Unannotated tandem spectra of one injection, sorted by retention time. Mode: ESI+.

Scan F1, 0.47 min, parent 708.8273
610.8527; 100
708.8290; 70
332.8963; 69
234.9183; 66
512.8785; 62
316.9208; 54
414.8977; 34
136.9391; 22
218.9449; 15
528.8580; 13
430.8687; 6
512.9151; 4
648.8114; 3
612.8499; 3
176.8696; 3
430.8898; 3
626.8362; 2
610.7362; 2
610.7895; 2
548.8010; 2
430.8395; 2
438.9673; 1
390.8129; 1
370.8493; 1
332.8166; 1
114.8947; 1

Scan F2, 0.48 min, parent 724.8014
626.8265; 100
528.8488; 99
332.8951; 86
234.9161; 48
724.8118; 32
430.8717; 21
136.9398; 19
430.8897; 10
370.8634; 10
626.8715; 9
176.8776; 9
664.8656; 4
392.9096; 3
308.8519; 2
626.7847; 2
514.8792; 2
368.8652; 2
362.9126; 2
332.8140; 2
178.8773; 1
166.9514; 1
664.7310; 1

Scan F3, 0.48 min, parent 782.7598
586.7997; 100
488.8264; 94
684.7832; 68
308.8495; 64
234.9191; 52
292.8748; 51
406.8208; 46
782.7631; 37
684.8028; 34
602.7869; 32
390.8542; 31
504.7762; 28
332.8885; 27
586.8254; 25
602.7614; 24
722.7511; 24
210.8768; 20
504.8250; 20
310.8466; 18
526.7997; 16
331.8543; 13
504.8020; 12
176.8820; 12
136.9409; 11
332.9075; 11
414.8860; 11
218.9419; 10
112.8975; 9

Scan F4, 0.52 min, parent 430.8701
234.9167; 100
136.9402; 87
332.8939; 70
430.8705; 12
272.9491; 5
370.8466; 3
370.9040; 3
370.9291; 3
235.0473; 3
334.9132; 3
265.1101; 3
138.9379; 3
371.0755; 3
371.1188; 3
176.8787; 2
333.0294; 2
270.9450; 2
371.1002; 2
270.9521; 2
237.0848; 2
166.9523; 1
413.1213; 1
195.0382; 1
357.1123; 1
333.1558; 1
327.0341; 1
204.8774; 1
112.8974; 1

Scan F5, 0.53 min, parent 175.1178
175.1208; 100
70.0669; 74
116.0723; 37
130.0990; 22
60.0596; 21
158.0949; 11
71.0536; 6
157.1098; 4
87.0491; 2

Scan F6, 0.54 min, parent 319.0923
319.0954; 100
136.9415; 17
138.9385; 17
220.9373; 9
236.9255; 8
196.9481; 7
274.9089; 7
154.9449; 7
122.9290; 5
160.9022; 5
94.9287; 5
138.9500; 3
176.8711; 2
160.8968; 2
84.0449; 1
94.9392; 1

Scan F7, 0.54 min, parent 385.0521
385.0533; 100
325.0374; 65
136.9391; 36
303.0509; 17
59.0619; 12
319.9819; 11
286.9698; 11
136.9463; 10
217.1547; 9
324.9480; 9
286.9914; 5
114.8957; 3
93.0693; 3
85.0350; 3
69.0702; 3
114.9093; 2

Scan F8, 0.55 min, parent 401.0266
136.9424; 100
401.0245; 93
341.0067; 42
303.0460; 21
160.9022; 15
176.8750; 13
303.0591; 12
174.9067; 11
296.9605; 9
138.9377; 8
119.0520; 6
303.1407; 5
59.0653; 4
341.0850; 2
326.8563; 2

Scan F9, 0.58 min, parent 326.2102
326.2073; 100
309.2383; 14
266.1420; 12
291.1709; 8
207.0977; 4
309.1619; 4
309.1965; 4
88.0766; 3
291.2263; 2

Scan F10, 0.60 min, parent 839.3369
453.1662; 100
425.1349; 27
839.3363; 11

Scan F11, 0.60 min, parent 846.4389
415.2106; 100
432.2375; 46
846.4409; 19
119.0854; 11
281.1383; 7
135.0802; 3
295.1179; 2
397.2012; 2

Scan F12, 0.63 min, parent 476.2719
476.2705; 100
415.2097; 14
119.0865; 14
59.0627; 12
459.2138; 6
459.2839; 4
441.2078; 4
376.2640; 2
129.0582; 2
135.0819; 1
60.0666; 1
198.1279; 1
459.2669; 1
377.2566; 1
415.9383; 1
402.8712; 1
377.2776; 1
62.0631; 1
177.1056; 1
441.3258; 1
133.0651; 1
307.1411; 1
211.1105; 1

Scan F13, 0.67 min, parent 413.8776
285.1355; 100
267.1432; 48
232.9837; 45
112.8959; 24
88.0766; 21
343.1938; 14
141.0757; 9

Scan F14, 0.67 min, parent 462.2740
462.2753; 100
417.2219; 61
119.0861; 23
120.0887; 9
341.0154; 7
416.2113; 7
416.2317; 7
135.0774; 5
136.0853; 5
325.0302; 4
121.0958; 4
445.1244; 4
120.0999; 3
283.1544; 3
137.0849; 2
235.1672; 2
130.0558; 2
445.2971; 2
118.0766; 2
415.2145; 1
313.0053; 1

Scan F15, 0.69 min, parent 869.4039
455.1680; 100
454.1708; 62
453.1665; 42

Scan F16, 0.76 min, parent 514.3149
514.3150; 100
100.1136; 38
415.2122; 31
119.0863; 18
83.0870; 4
135.0810; 4
281.1397; 3
512.6740; 1
55.0572; 1
454.1625; 1
295.1158; 1
397.2018; 1

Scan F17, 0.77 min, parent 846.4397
415.2117; 100
432.2385; 35
846.4389; 12
119.0865; 10
281.1385; 6
135.0810; 3
397.2014; 1
295.1173; 1

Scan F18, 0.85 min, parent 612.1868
595.1582; 100
612.1852; 35
539.0980; 19
565.1479; 13
552.1343; 5
407.0042; 5
509.0912; 4
117.0109; 3
393.0859; 1
195.0344; 1

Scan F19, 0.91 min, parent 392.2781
333.2048; 100
271.9377; 54
195.0372; 31
149.0226; 31
113.0613; 26
150.0267; 11
167.0349; 10
318.9192; 7
302.8996; 6
332.1913; 5
320.8951; 4
171.1179; 4
85.0279; 3
150.0366; 3
375.2573; 3
375.3229; 3
332.0010; 3
302.2000; 2
116.1111; 2
279.0886; 2
69.0354; 2
209.8892; 2
89.0644; 2
219.1749; 2
163.1474; 2
107.0860; 1
105.0699; 1
100.1142; 1

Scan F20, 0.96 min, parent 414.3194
414.3228; 100
397.2021; 41
119.0859; 30
263.1288; 30
135.0809; 7
85.0298; 5
133.0649; 3
107.0865; 2
247.1345; 2
129.0551; 2
232.9845; 1
207.1043; 1
199.1124; 1
211.2052; 1
159.1174; 1
294.0062; 1
115.0762; 1
83.0507; 1
145.0472; 1
69.0356; 1
397.3162; 1
233.9871; 1
217.1192; 1
111.0435; 1
144.1029; 1
95.0864; 1
193.1938; 1
157.1003; 1

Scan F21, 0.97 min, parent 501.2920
501.2957; 100
59.0630; 19
441.1210; 10
397.0167; 3
375.9676; 3
440.9476; 2
396.9778; 2
484.2822; 2
441.1714; 2
260.9593; 1
119.0835; 1
419.1854; 1
195.0371; 1
88.0741; 1
456.9954; 1
396.8921; 1
378.9062; 1
360.2516; 1
89.0612; 1

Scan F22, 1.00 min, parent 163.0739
163.0752; 100
105.0339; 77
77.0400; 57
51.0248; 16
135.0975; 15
91.0571; 12
120.0793; 9
115.0556; 8
53.0407; 8
145.0652; 8
102.9677; 7
133.0616; 7
92.0552; 5
73.0652; 4
75.9450; 1

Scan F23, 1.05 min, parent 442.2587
263.1274; 100
397.2057; 78
442.2615; 53
100.1144; 28
119.0836; 11
69.0374; 5
239.1478; 5
135.0809; 4
85.0296; 4
83.0513; 4
59.0665; 4
111.0458; 3
177.1044; 3
214.9553; 2
133.0896; 2
59.0486; 2
57.0390; 2
83.0925; 1

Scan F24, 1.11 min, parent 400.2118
88.0771; 100
400.2154; 46
264.2676; 18
300.1664; 14
199.0719; 9
119.0865; 9
341.2630; 8
85.0277; 6
364.2843; 6
352.2857; 5
86.0324; 5
299.1630; 5
264.2901; 5
252.2720; 5
120.0910; 3
266.1361; 3
70.0675; 3
383.3311; 3
382.2790; 3
339.9731; 2
299.1445; 2
265.1327; 2
251.1716; 2
135.0833; 2
57.0757; 2
200.0766; 2
383.2357; 2
100.1177; 1

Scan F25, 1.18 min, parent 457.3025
457.3048; 100
59.0626; 44
399.2504; 10
299.1576; 2
337.2088; 2
232.9795; 2
199.0708; 1
161.1332; 1
396.9838; 1
314.9837; 1
396.9676; 1
60.0677; 1

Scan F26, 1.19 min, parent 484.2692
484.2713; 100
397.2024; 63
263.1262; 61
88.0773; 57
467.3608; 39
327.2009; 18
133.0847; 6
135.0827; 6
119.0848; 6
467.3930; 4
89.0585; 3
129.0542; 3
229.2149; 3
70.0680; 3
177.1108; 3
70.0783; 2
327.2294; 2
57.0711; 2
184.0787; 2
263.1500; 1

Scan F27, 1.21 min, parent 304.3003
113.0597; 100
304.3001; 88
287.1495; 19
212.2369; 15
91.0559; 12
69.0355; 6
135.0794; 6
193.1176; 2
58.0687; 2
107.0514; 2
159.0265; 2
199.1690; 1

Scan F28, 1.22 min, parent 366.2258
88.0760; 100
366.2242; 50
348.2888; 49
349.2710; 45
349.2852; 29
279.0821; 21
279.0963; 20
331.2627; 19
321.2805; 18
267.1705; 17
100.1148; 17
201.0444; 12
331.2437; 10
98.9838; 8
70.0680; 8
159.1160; 5
261.9939; 5
165.1217; 4
155.0446; 4
145.0993; 3
205.0477; 2
149.0281; 2

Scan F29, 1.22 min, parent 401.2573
401.2558; 100
301.1660; 25
300.1652; 10
199.0730; 9
201.0790; 7
200.0778; 6
384.2775; 5
57.0718; 3
145.0097; 3
272.1577; 3
342.2514; 3
299.1721; 2
85.0323; 2
103.1028; 2
88.0777; 2
299.1536; 2
240.2270; 2
356.2774; 1
102.0998; 1
101.0973; 1
55.0569; 1
185.1411; 1
303.2663; 1
272.1708; 1
245.1066; 1
121.0662; 1
200.0632; 1
86.0398; 1

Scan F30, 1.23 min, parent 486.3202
399.2496; 100
486.3199; 36
299.1600; 18
199.0728; 15
88.0759; 11
120.0979; 2
264.1318; 1

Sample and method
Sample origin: Mus musculus
Material: sciatic nerve
Genotype: db/+ heterozygote
Treatment: high-fat diet (54% kcal lard)
Time: 36 weeks of age
Strain: BL6 (C57BL/6J)
Method: QTOF positive mode
Title: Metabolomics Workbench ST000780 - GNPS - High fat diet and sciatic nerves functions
